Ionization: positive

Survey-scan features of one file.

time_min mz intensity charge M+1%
10.35 169.983 1.3e1 - -
10.35 715.320 8.1e0 - -
10.35 366.647 7.1e0 - -
10.36 186.960 5.0e1 - -
10.36 176.972 8.1e0 - -
10.37 140.958 6.1e0 - -
10.38 476.275 4.6e1 - -
10.38 191.178 9.1e0 - -
10.38 354.275 3.7e1 - -
10.38 571.221 1.2e1 - -
10.39 701.317 1.4e1 - -
10.39 100.010 9.1e0 - -
10.39 165.982 5.2e0 - -
10.40 186.957 4.2e1 - -
10.40 139.990 3.4e1 - -
10.40 135.120 1.2e1 - -
10.40 130.010 1.1e1 - -
10.41 140.993 1.4e1 - -
10.41 159.966 1.0e1 - -
10.41 114.015 6.1e0 - -
10.42 154.997 1.5e1 - -
10.43 366.149 3.6e1 - -
10.43 520.267 3.1e1 - -
10.43 368.148 2.9e1 - -
10.43 498.314 1.6e1 - -
10.43 779.306 8.1e0 - -
10.45 354.272 5.1e1 - -
10.45 367.146 4.8e1 2 66
10.45 130.004 1.1e1 - -
10.46 128.951 4.0e1 - -
10.46 110.019 3.9e1 - -
10.46 404.332 2.6e1 - -
10.46 733.271 1.2e1 - -
10.46 391.316 1.1e1 - -
10.48 186.959 3.5e1 - -
10.48 571.246 1.5e1 - -
10.48 101.070 9.1e0 - -
10.49 701.332 1.9e1 - -
10.49 100.012 7.1e0 - -
10.49 111.523 2.0e1 - -
10.49 696.398 1.2e1 - -
10.49 112.962 1.1e1 - -
10.51 261.221 4.6e1 - -
10.52 335.257 3.7e1 - -
10.52 139.985 3.3e1 - -
10.52 677.371 1.6e1 - -
10.53 115.968 2.7e1 - -
10.53 286.126 7.1e0 - -
10.54 184.985 1.7e1 - -
10.54 128.954 3.8e1 - -
10.55 695.402 3.4e1 - -
10.55 102.009 1.1e1 - -
10.55 309.216 7.1e0 - -
10.56 478.285 6.1e0 - -
10.57 368.649 1.2e1 - -
10.57 101.011 7.1e0 - -
10.58 113.014 1.6e1 - -
10.58 595.285 6.1e0 - -
10.59 732.283 1.9e1 - -
10.59 366.148 1.8e1 - -
10.60 367.149 5.0e1 - -
10.60 701.337 2.9e1 - -
10.60 117.960 1.3e1 - -
10.60 100.008 7.1e0 - -
10.61 111.518 2.1e1 - -
10.61 154.989 1.7e1 - -
10.61 101.066 8.6e0 - -
10.63 412.210 1.1e1 - -
10.63 165.986 7.0e0 - -
10.64 477.279 2.7e1 - -
10.64 169.978 1.6e1 - -
10.65 704.807 9.1e0 - -
10.65 478.263 6.1e0 - -
10.65 285.118 1.2e1 - -
10.65 159.972 1.2e1 - -
10.65 286.611 7.1e0 - -
10.66 130.007 1.6e1 - -
10.67 143.962 2.3e1 - -
10.67 138.978 7.1e0 - -
10.69 497.309 2.1e1 - -
10.69 112.516 1.1e1 - -
10.70 141.960 4.8e1 - -
10.70 335.255 3.7e1 - -
10.70 100.509 3.5e1 - -
10.70 184.984 2.3e1 - -
10.70 117.935 7.1e0 - -
10.70 279.234 6.1e0 - -
10.71 115.967 2.1e1 - -
10.71 366.146 1.8e1 - -
10.71 704.332 1.6e1 - -
10.71 229.136 9.9e0 - -
10.71 261.224 4.7e1 - -
10.71 700.349 3.6e1 - -
10.71 139.989 3.2e1 - -
10.72 335.260 3.9e1 - -
10.72 659.366 1.9e1 - -
10.73 478.290 6.1e0 - -
10.74 520.279 2.7e1 - -
10.74 111.983 1.5e1 - -
10.75 171.994 9.1e0 - -
10.75 145.926 8.8e0 - -
10.76 144.977 7.1e0 - -
10.77 102.011 6.1e0 - -
10.79 142.993 9.1e0 - -
10.79 102.015 9.1e0 - -
10.79 284.913 6.6e0 - -
10.80 113.019 1.5e1 - -
10.80 126.968 6.1e0 - -
10.80 101.505 6.1e0 - -
10.81 115.966 2.9e1 - -
10.81 111.520 2.7e1 - -
10.81 112.951 1.0e1 - -
10.82 100.012 1.0e1 - -
10.84 130.968 3.9e1 - -
10.84 417.232 7.1e0 - -
10.87 112.517 1.2e1 - -
10.87 111.980 1.5e1 - -
10.87 130.008 1.2e1 - -
10.89 143.962 2.7e1 - -
10.91 520.258 1.9e1 - -
10.92 169.978 1.2e1 - -
10.92 351.152 7.1e0 - -
10.93 114.979 6.1e0 - -
10.93 111.520 2.5e1 - -
10.93 518.334 6.1e0 - -
10.94 775.420 9.1e0 - -
10.94 101.073 9.0e0 - -
10.95 110.017 4.1e1 - -
10.98 128.953 3.0e1 - -
10.98 158.006 2.4e1 - -
10.98 348.144 1.3e1 - -
10.98 182.972 2.6e1 - -
10.98 775.429 1.1e1 - -
10.98 258.890 9.1e0 - -
10.98 137.993 7.1e0 - -
10.99 110.518 8.1e0 - -
11.00 432.887 9.1e0 - -
11.00 171.142 6.1e0 - -
11.01 241.886 1.7e1 - -
11.02 102.014 1.2e1 - -
11.04 487.246 2.3e1 - -
11.04 505.258 2.2e1 - -
11.06 111.980 1.5e1 - -
11.07 115.963 2.3e1 - -
11.07 165.991 9.0e0 - -
11.08 141.959 4.2e1 - -
11.08 184.988 2.8e1 - -
11.09 130.966 3.5e1 - -
11.09 279.085 6.1e0 - -
11.09 278.226 4.4e1 - -
11.09 163.990 6.0e0 - -
11.10 139.991 4.1e1 - -
11.10 182.191 6.1e0 - -
11.12 159.969 8.1e0 - -
11.12 494.337 8.1e0 - -
11.12 236.940 6.1e0 - -
11.14 115.967 2.5e1 - -
11.15 169.976 1.4e1 - -
11.15 506.243 9.1e0 - -
11.15 142.990 8.7e0 - -
11.15 479.298 4.6e1 - -
11.15 334.242 2.6e1 - -
11.15 128.949 2.6e1 - -
11.16 101.074 7.1e0 - -
11.19 143.958 2.2e1 - -
11.19 159.963 1.1e1 - -
11.20 452.234 2.6e1 - -
11.20 240.104 1.9e1 - -
11.20 581.268 1.6e1 - -
11.20 111.979 1.6e1 - -
11.20 111.984 1.6e1 - -
11.20 412.204 8.6e0 - -
11.21 635.203 2.6e1 - -
11.21 130.970 2.0e1 - -
11.21 154.990 1.8e1 - -
11.21 634.197 1.2e1 - -
11.21 140.965 6.2e0 - -
11.22 580.280 2.2e1 - -
11.22 110.522 6.2e0 - -
11.23 112.961 1.2e1 - -
11.23 263.233 6.1e0 - -
11.25 636.195 1.0e1 - -
11.26 480.326 7.1e0 - -
11.26 130.967 2.6e1 - -
11.26 101.072 1.5e1 - -
11.26 412.214 1.0e1 - -
11.26 303.887 7.1e0 - -
11.27 100.008 1.1e1 - -
11.28 497.308 2.4e1 - -
11.29 184.980 2.1e1 - -
11.29 112.968 8.1e0 - -
11.29 482.321 5.1e0 - -
11.30 288.632 1.2e1 - -
11.30 634.205 6.1e0 - -
11.31 452.250 1.6e1 - -
11.31 140.995 1.5e1 - -
11.31 1014.540 7.1e0 - -
11.31 497.313 3.2e1 - -
11.31 569.241 9.1e0 - -
11.32 137.965 6.1e0 - -
